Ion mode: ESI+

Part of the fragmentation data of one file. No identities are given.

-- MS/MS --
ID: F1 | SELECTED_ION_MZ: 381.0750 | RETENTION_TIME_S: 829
    363.183 : 49
    320.055 : 43
    226.106 : 100
    226.096 : 49
    208.096 : 49
    191.042 : 49
    147.068 : 43
    98.073 : 43

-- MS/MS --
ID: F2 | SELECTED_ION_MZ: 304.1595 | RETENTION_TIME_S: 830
    287.134 : 5
    269.123 : 9
    222.973 : 4
    207.106 : 4
    181.112 : 5
    181.099 : 5
    175.116 : 19
    172.082 : 4
    163.081 : 5
    151.111 : 4
    115.088 : 9
    113.058 : 14
    111.117 : 100
    81.064 : 5
    70.067 : 14
    69.071 : 92
    43.056 : 4

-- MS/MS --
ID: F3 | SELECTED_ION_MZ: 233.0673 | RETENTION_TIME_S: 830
    216.066 : 100
    121.096 : 100
    100.019 : 100

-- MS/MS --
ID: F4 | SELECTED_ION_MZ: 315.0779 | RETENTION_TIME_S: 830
    307.892 : 12
    257.081 : 75
    253.064 : 13
    239.069 : 69
    227.086 : 12
    209.087 : 13
    182.044 : 100
    180.914 : 13
    169.050 : 13
    156.023 : 13
    146.097 : 12
    128.952 : 12
    109.099 : 28
    93.067 : 13
    79.042 : 12

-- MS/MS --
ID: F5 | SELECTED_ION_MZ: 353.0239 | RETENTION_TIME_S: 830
    353.025 : 100
    318.094 : 21
    309.023 : 24
    291.033 : 50
    283.150 : 24
    263.019 : 24
    247.031 : 50
    239.076 : 21
    219.044 : 21
    195.004 : 21
    193.015 : 24
    98.975 : 21

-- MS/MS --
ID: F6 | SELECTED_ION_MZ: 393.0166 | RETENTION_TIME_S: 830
    358.069 : 29
    312.954 : 29
    291.057 : 33
    280.078 : 29
    256.975 : 67
    235.082 : 29
    225.057 : 67
    181.012 : 67
    163.153 : 29
    159.021 : 33
    150.023 : 100
    142.949 : 100
    137.049 : 29
    124.934 : 67
    116.067 : 29

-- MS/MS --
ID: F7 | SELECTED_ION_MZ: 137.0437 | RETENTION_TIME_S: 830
    120.041 : 100
    119.027 : 49
    110.012 : 100
    92.022 : 49
    82.038 : 43
    77.038 : 49
    70.064 : 43
    55.056 : 49

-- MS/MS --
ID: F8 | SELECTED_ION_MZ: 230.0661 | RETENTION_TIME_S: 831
    188.110 : 42
    184.073 : 50
    174.080 : 42
    156.093 : 50
    153.050 : 42
    127.030 : 50
    122.054 : 50
    117.069 : 42
    109.058 : 50
    100.074 : 42
    96.044 : 100
    93.069 : 50
    86.994 : 42
    80.968 : 50
    70.065 : 50
    67.048 : 50
    46.066 : 100
    43.016 : 50

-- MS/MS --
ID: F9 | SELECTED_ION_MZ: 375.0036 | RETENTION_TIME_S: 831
    375.002 : 100
    357.222 : 29
    328.993 : 33
    320.023 : 29
    313.000 : 33
    301.143 : 29
    220.077 : 29
    196.061 : 33
    190.965 : 29
    154.080 : 33
    144.925 : 29
    115.040 : 33
    46.064 : 33

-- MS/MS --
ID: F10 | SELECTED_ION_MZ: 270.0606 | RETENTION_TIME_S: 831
    112.080 : 88
    105.040 : 88
    65.042 : 100

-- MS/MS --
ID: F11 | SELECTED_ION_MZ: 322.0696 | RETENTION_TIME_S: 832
    304.118 : 49
    287.090 : 43
    242.071 : 49
    239.815 : 43
    181.065 : 100
    178.119 : 43
    155.073 : 100
    146.104 : 43
    97.064 : 49
    60.060 : 43

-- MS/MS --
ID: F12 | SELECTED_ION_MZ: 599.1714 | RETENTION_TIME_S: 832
    599.163 : 100
    297.256 : 17

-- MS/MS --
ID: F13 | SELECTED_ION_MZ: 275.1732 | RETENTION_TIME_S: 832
    230.962 : 11
    213.130 : 11
    190.078 : 11
    181.084 : 11
    165.076 : 13
    155.083 : 11
    147.075 : 13
    135.017 : 11
    130.085 : 26
    129.108 : 100
    128.955 : 94
    124.939 : 26
    121.101 : 11
    111.086 : 13
    95.049 : 13
    84.082 : 88
    84.046 : 41
    83.055 : 13
    78.985 : 26
    59.063 : 13
    56.050 : 13
    43.023 : 11

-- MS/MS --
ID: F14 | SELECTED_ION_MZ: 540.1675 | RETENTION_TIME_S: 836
    487.325 : 29
    411.069 : 29
    360.094 : 33
    342.084 : 100
    335.770 : 29
    324.098 : 67
    324.075 : 33
    294.073 : 67
    283.046 : 67
    264.128 : 29
    216.062 : 100
    216.033 : 33
    149.062 : 33
    127.039 : 29
    112.079 : 33
    97.026 : 33

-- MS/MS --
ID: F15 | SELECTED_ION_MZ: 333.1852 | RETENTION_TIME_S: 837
    271.930 : 21
    244.122 : 21
    232.143 : 50
    224.175 : 21
    187.150 : 21
    176.000 : 21
    173.092 : 50
    162.073 : 21
    155.079 : 24
    136.066 : 50
    136.054 : 24
    123.056 : 75
    123.043 : 24
    98.985 : 100
    95.049 : 24
    85.061 : 21
    59.057 : 24
    46.066 : 21

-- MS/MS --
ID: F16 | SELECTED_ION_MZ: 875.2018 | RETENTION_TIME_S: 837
    875.203 : 22
    827.021 : 4
    528.144 : 9
    527.158 : 26
    527.097 : 4
    371.036 : 100
    371.028 : 49

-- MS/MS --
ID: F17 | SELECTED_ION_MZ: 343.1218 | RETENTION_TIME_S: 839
    297.145 : 43
    224.071 : 43
    86.032 : 100
    74.055 : 43
    59.058 : 49

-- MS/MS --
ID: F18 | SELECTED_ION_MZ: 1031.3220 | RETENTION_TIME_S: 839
    1031.329 : 3
    1031.316 : 3
    527.157 : 100

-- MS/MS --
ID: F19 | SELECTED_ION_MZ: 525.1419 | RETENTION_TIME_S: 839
    525.137 : 100
    523.506 : 1
    363.076 : 1
    347.091 : 4
    165.063 : 2
    163.061 : 2
    148.062 : 1
    145.049 : 2
    128.045 : 1

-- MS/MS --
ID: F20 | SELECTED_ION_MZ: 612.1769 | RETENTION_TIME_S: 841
    527.155 : 100
    527.061 : 4
    489.033 : 4
    430.103 : 17
    429.103 : 9
    403.004 : 4
    357.068 : 42
    357.061 : 21
    355.073 : 24
    355.036 : 4
    292.000 : 4
    281.046 : 4
    268.049 : 9
    223.083 : 9
    221.083 : 9
    208.037 : 4

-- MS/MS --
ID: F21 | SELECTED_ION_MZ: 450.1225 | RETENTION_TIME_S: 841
    415.435 : 17
    270.067 : 80
    241.140 : 17
    207.120 : 17
    192.028 : 17
    168.028 : 20
    136.056 : 20
    126.019 : 100
    108.012 : 17
    85.030 : 40
    73.089 : 17
    43.016 : 17

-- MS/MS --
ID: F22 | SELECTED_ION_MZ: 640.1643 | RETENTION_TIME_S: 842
    622.342 : 88
    529.156 : 100
    349.882 : 88
    134.086 : 88

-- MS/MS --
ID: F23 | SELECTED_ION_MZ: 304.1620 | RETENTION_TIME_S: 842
    304.162 : 6
    287.131 : 5
    252.101 : 5
    224.103 : 3
    199.106 : 3
    175.116 : 19
    158.095 : 6
    157.113 : 3
    140.084 : 6
    130.099 : 3
    116.071 : 3
    115.089 : 3
    113.058 : 3
    112.085 : 13
    111.118 : 33
    98.060 : 3
    83.086 : 5
    70.065 : 100
    69.070 : 64
    60.056 : 21
    55.056 : 3
    46.067 : 3

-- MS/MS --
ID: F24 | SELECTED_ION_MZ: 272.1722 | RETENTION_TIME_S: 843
    237.201 : 9
    210.128 : 9
    190.088 : 9
    175.114 : 20
    175.113 : 10
    168.001 : 20
    166.982 : 10
    165.982 : 10
    153.060 : 9
    150.966 : 10
    130.096 : 9
    115.088 : 20
    111.061 : 10
    98.066 : 10
    98.058 : 10
    70.063 : 100
    60.054 : 10

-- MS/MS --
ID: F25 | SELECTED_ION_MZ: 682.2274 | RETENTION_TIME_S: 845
    527.155 : 100
    305.078 : 3
    287.076 : 3

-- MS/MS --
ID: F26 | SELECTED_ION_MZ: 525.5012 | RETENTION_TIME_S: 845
    363.092 : 80
    345.078 : 40
    345.058 : 20
    165.059 : 40
    164.064 : 60
    146.053 : 60
    145.049 : 100
    129.041 : 17
    85.027 : 60
    69.036 : 17

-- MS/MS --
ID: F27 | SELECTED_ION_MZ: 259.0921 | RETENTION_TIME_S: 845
    185.066 : 49
    163.983 : 43
    114.086 : 49
    101.055 : 49
    98.096 : 43
    84.041 : 100

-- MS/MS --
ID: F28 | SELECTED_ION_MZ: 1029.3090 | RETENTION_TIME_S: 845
    1029.304 : 8
    527.154 : 41
    525.134 : 100
    505.182 : 3
    325.113 : 5

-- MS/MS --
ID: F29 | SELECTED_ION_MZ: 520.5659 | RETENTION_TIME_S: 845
    325.107 : 17
    305.068 : 20
    281.048 : 17
    196.079 : 40
    184.073 : 17
    178.075 : 40
    161.042 : 100
    143.036 : 80
    143.028 : 20
    127.035 : 20
    97.023 : 20
    69.031 : 40

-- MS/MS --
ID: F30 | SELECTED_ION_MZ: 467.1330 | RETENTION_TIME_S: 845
    467.138 : 100
    450.226 : 12
    390.241 : 12
    347.094 : 29
    329.130 : 12
    269.054 : 12
    112.083 : 12

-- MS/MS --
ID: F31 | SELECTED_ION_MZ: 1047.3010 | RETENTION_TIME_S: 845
    927.266 : 4
    807.197 : 3
    543.136 : 100
    542.172 : 5
    541.404 : 3
    527.168 : 3

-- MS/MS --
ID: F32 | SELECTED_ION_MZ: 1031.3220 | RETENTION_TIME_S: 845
    1031.325 : 3
    527.158 : 100

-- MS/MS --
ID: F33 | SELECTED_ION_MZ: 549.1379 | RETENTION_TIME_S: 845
    491.903 : 6
    467.141 : 6
    429.097 : 100
    351.024 : 6
    267.047 : 26
    237.134 : 6
    207.021 : 13
    190.039 : 6
    147.007 : 26
    127.046 : 6
    45.044 : 6

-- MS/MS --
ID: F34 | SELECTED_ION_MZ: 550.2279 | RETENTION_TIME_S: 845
    430.112 : 4
    430.086 : 4
    221.091 : 4
    163.056 : 8
    145.053 : 4
    46.066 : 100

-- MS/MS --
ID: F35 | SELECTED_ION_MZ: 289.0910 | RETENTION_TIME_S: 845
    257.837 : 100
    149.133 : 100
    133.094 : 100
    125.058 : 100
    96.040 : 100

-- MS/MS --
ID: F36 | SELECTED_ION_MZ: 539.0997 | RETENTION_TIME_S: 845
    527.171 : 100
    527.148 : 53
    527.087 : 10
    494.108 : 8
    418.027 : 20
    377.108 : 8
    361.090 : 10
    328.975 : 10
    297.157 : 8
    283.050 : 20
    281.041 : 10
    221.081 : 8
    155.069 : 8

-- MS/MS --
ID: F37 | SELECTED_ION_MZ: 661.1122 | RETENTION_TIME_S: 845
    525.111 : 20
    504.712 : 17
    422.036 : 17
    415.037 : 60
    406.319 : 17
    247.075 : 20
    190.045 : 17
    136.064 : 20
    136.060 : 20
    123.052 : 100
    110.075 : 17

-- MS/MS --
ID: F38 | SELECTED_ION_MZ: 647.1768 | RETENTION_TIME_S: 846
    647.167 : 97
    629.160 : 33
    569.167 : 7
    527.164 : 100
    527.057 : 17
    509.042 : 7
    416.250 : 7

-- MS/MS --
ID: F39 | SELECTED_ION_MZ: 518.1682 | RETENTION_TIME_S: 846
    500.292 : 13
    285.057 : 13
    255.052 : 15
    255.049 : 15
    229.073 : 31
    211.061 : 15
    163.063 : 31
    159.026 : 31
    159.024 : 15
    153.053 : 31
    145.046 : 47
    115.038 : 31
    85.026 : 100
    81.035 : 13

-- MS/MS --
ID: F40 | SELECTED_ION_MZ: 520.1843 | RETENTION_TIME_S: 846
    325.112 : 4
    305.087 : 30
    287.088 : 6
    196.087 : 22
    179.057 : 8
    163.060 : 10
    161.044 : 100
    161.038 : 17
    145.048 : 13
    143.031 : 22
    133.089 : 2
    133.049 : 6
    125.019 : 2
    115.043 : 6
    109.027 : 2
    103.036 : 4
    97.028 : 8
    97.024 : 2
    85.029 : 10

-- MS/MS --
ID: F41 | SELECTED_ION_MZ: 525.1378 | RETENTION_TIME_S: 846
    525.137 : 100
    523.483 : 1
    507.123 : 1
    363.095 : 3
    347.091 : 2
    347.067 : 1
    165.063 : 1
    164.066 : 1
    163.060 : 2
    146.055 : 2
    145.053 : 2
    129.047 : 1
    85.030 : 1

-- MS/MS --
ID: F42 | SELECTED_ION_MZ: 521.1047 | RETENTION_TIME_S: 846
    521.105 : 100
    503.116 : 10
    487.152 : 9
    431.102 : 10
    345.074 : 10
    306.095 : 30
    253.071 : 9
    196.081 : 41
    183.037 : 9
    174.084 : 9
    164.061 : 20
    162.048 : 30
    161.044 : 20
    145.050 : 9
    143.034 : 30
    137.047 : 10
    102.027 : 9

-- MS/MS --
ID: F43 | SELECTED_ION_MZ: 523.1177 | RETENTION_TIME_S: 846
    326.117 : 13
    325.112 : 6
    290.093 : 2
    164.066 : 45
    163.060 : 100
    146.055 : 43
    145.050 : 99
    128.041 : 11
    127.041 : 30
    110.033 : 3
    109.027 : 3
    97.031 : 9
    91.040 : 4
    86.032 : 17
    85.029 : 62

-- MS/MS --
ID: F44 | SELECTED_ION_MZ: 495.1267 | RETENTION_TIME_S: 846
    477.249 : 88
    333.061 : 100
    276.001 : 88

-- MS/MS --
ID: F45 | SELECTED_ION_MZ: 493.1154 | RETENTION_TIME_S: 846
    493.113 : 100
    491.557 : 10

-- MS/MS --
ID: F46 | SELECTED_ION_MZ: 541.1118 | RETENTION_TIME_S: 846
    534.076 : 5
    527.155 : 100
    527.129 : 40
    523.150 : 11
    496.159 : 6
    479.268 : 5
    443.135 : 6
    329.956 : 5
    259.044 : 5
    225.049 : 5
    195.067 : 6
    149.064 : 6
    84.078 : 5

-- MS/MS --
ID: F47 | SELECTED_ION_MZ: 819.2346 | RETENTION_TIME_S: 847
    819.233 : 100
    759.112 : 7
    527.158 : 15
    429.086 : 7
    355.073 : 7
    320.095 : 7
    281.057 : 7
    261.113 : 7

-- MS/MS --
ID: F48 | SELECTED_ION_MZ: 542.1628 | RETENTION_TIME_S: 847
    542.160 : 100
    467.124 : 11
    428.024 : 29
    424.193 : 5
    390.075 : 5
    304.860 : 5
    247.101 : 11
    235.009 : 5
    211.038 : 5
    136.057 : 17
    133.084 : 6

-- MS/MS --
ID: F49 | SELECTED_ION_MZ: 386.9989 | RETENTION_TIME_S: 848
    351.138 : 8
    328.070 : 10
    299.284 : 8
    289.029 : 20
    284.156 : 8
    263.123 : 8
    260.896 : 10
    219.187 : 8
    191.042 : 10
    176.989 : 20
    174.996 : 8
    158.042 : 8
    113.030 : 10
    98.984 : 8
    59.059 : 100

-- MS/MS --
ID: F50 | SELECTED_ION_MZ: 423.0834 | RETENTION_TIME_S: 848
    360.254 : 43
    243.022 : 100
    235.089 : 43
    230.066 : 49
    195.153 : 43
    168.065 : 43
    145.050 : 49
    129.098 : 43
    97.023 : 100
    85.030 : 49
    69.030 : 49

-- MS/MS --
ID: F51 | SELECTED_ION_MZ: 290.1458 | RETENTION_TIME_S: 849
    246.082 : 43
    140.079 : 49
    134.957 : 43
    108.076 : 43
    82.987 : 49
    81.070 : 43
    70.063 : 100
    70.058 : 49
    56.017 : 43
    46.063 : 49

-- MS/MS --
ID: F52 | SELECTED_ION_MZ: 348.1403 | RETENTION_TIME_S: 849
    136.064 : 100
    98.984 : 29
    97.028 : 7
    97.024 : 3
    90.054 : 3
    84.045 : 4

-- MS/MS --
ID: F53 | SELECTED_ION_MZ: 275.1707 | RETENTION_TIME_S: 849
    266.158 : 8
    218.191 : 7
    145.063 : 8
    130.047 : 16
    128.948 : 8
    106.058 : 8
    84.080 : 100
    84.077 : 23
    70.064 : 7
    55.053 : 7

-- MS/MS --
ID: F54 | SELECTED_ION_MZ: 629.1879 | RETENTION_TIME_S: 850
    629.181 : 100
    627.184 : 1
    569.174 : 1
    544.146 : 2
    528.157 : 2
    509.144 : 2
    509.074 : 1
    450.133 : 7
    432.122 : 3
    432.095 : 2
    371.220 : 1
    347.099 : 2
    337.937 : 1
    288.073 : 6
    270.067 : 3
    270.056 : 2
    252.047 : 2
    231.096 : 1
    182.018 : 1
    126.018 : 2
    107.086 : 1
    76.042 : 1

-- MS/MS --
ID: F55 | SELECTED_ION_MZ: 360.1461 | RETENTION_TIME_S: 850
    323.992 : 8
    248.227 : 8
    223.071 : 8
    193.122 : 8
    181.063 : 9
    163.062 : 37
    153.088 : 8
    145.051 : 27
    145.039 : 9
    127.038 : 27
    109.026 : 90
    99.038 : 9
    85.030 : 100
    85.025 : 27
    81.032 : 18
    81.026 : 9
    61.030 : 8
    46.065 : 8

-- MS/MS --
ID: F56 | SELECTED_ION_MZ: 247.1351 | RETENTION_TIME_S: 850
    219.100 : 4
    169.097 : 4
    138.056 : 4
    136.061 : 100
    128.072 : 9
    124.041 : 4
    100.079 : 4
    100.075 : 4
    84.049 : 9
    70.064 : 9
    70.057 : 4

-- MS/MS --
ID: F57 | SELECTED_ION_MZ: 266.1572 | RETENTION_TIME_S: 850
    266.158 : 31
    104.104 : 100
    87.043 : 3

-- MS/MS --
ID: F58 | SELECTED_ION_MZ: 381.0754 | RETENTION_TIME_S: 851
    226.098 : 100
    204.113 : 50
    181.084 : 100
    149.025 : 42
    126.102 : 50
    103.085 : 50
    88.034 : 100
    71.049 : 42
    45.035 : 42

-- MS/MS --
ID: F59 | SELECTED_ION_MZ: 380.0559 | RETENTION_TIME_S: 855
    362.045 : 12
    362.027 : 3
    320.869 : 3
    305.073 : 3
    282.180 : 3
    264.059 : 3
    258.931 : 3
    242.939 : 3
    194.063 : 15
    194.059 : 6
    192.056 : 3
    179.143 : 3
    173.086 : 3
    173.077 : 3
    148.057 : 9
    136.064 : 100
    136.056 : 23
    126.049 : 3
    98.981 : 9
    89.053 : 3
    63.045 : 3
    59.061 : 3

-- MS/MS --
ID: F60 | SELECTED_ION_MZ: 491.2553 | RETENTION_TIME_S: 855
    491.250 : 100
    473.267 : 25
    465.509 : 11
    429.246 : 12
    421.193 : 11
    390.191 : 12
    358.146 : 11
    254.118 : 11
